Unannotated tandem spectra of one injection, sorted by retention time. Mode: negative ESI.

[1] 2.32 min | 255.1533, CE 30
255.167 10
255.232 999
255.315 6

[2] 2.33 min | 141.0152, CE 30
74.889 682
90.007 619
98.955 682
141.018 999

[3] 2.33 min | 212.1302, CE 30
92.049 326
134.027 59
136.042 237
141.000 364
146.096 512
148.111 999
156.011 213
200.003 54

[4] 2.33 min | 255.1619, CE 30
255.167 11
255.232 999
255.316 6

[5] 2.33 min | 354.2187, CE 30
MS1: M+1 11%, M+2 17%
96.975 15
255.232 441
256.235 999
258.251 242
258.280 12

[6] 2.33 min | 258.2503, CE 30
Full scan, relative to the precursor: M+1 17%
258.251 999
258.317 9

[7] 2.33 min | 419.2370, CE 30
131.120 16
141.015 250
188.112 16
199.094 61
255.232 999
273.869 19
337.234 599

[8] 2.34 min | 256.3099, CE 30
256.152 8
256.235 999
256.300 12

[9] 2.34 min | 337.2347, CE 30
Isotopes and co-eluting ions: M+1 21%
255.232 999
337.235 169

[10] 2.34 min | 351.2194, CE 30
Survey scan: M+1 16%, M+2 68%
255.232 999

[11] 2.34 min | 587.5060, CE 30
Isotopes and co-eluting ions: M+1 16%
200.039 10
255.232 999

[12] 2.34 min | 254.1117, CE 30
104.048 999
120.055 850
193.879 852

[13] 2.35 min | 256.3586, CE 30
256.171 10
256.235 999
256.319 6

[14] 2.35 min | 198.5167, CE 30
72.031 934
96.966 999
129.100 938

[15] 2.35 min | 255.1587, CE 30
255.167 12
255.232 999
255.315 8

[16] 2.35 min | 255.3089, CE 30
255.232 999
255.282 5
255.297 10

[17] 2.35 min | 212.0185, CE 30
92.049 361
134.026 71
136.042 235
141.000 321
146.096 471
148.111 999
156.011 232

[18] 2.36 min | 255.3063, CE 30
255.147 5
255.232 999
255.282 6
255.297 12

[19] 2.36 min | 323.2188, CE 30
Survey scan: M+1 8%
255.232 999
323.219 245

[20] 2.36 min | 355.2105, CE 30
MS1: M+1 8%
78.964 53
96.975 32
98.970 865
201.798 13
255.207 11
255.232 999
256.235 73
257.238 102

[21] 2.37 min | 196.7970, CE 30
96.637 895
112.430 826
122.402 946
132.323 999
177.269 841
188.948 878

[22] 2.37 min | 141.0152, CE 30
74.304 999
79.467 898
92.191 913
127.946 947

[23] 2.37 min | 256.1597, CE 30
256.235 999
256.301 11

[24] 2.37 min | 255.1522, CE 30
255.152 6
255.166 6
255.232 999
255.295 10

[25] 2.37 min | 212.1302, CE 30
92.049 340
134.026 47
136.042 248
141.000 371
146.096 471
148.112 999
156.011 216

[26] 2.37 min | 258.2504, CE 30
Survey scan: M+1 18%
258.251 999

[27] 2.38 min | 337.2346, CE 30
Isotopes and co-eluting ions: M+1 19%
255.232 999
255.295 11
337.235 179

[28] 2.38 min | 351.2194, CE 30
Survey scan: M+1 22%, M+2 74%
200.008 13
255.232 999

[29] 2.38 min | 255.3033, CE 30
255.168 11
255.183 5
255.232 999
255.312 7

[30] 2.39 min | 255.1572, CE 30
255.168 11
255.232 999
255.312 6

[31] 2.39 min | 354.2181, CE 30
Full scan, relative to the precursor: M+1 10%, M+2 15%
200.019 56
255.232 407
256.235 999
258.251 40

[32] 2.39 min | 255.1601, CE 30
255.152 7
255.166 6
255.232 999
255.282 8
255.295 9

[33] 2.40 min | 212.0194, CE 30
92.049 334
134.026 59
136.042 185
141.000 316
146.096 431
148.111 999
156.011 213

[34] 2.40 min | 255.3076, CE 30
255.168 10
255.232 999
255.314 9

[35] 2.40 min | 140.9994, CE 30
72.653 841
98.285 879
126.389 999

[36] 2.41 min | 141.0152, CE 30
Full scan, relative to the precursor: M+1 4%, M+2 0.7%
87.003 636
88.122 639
137.941 695
141.019 999

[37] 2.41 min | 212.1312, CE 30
92.049 313
134.026 63
136.042 228
141.000 359
146.096 490
148.112 999
156.011 204

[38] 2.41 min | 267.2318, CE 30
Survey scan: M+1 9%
84.068 7
267.232 999

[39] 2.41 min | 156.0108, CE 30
79.980 45
92.049 494
114.922 11
156.011 999

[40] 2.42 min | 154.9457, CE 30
72.991 5
154.946 999

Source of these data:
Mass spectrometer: Thermo Q Exactive Plus Orbitrap
Method: CSH, negative mode
Run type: pooled QC
Sample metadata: material: Jejunum
Project: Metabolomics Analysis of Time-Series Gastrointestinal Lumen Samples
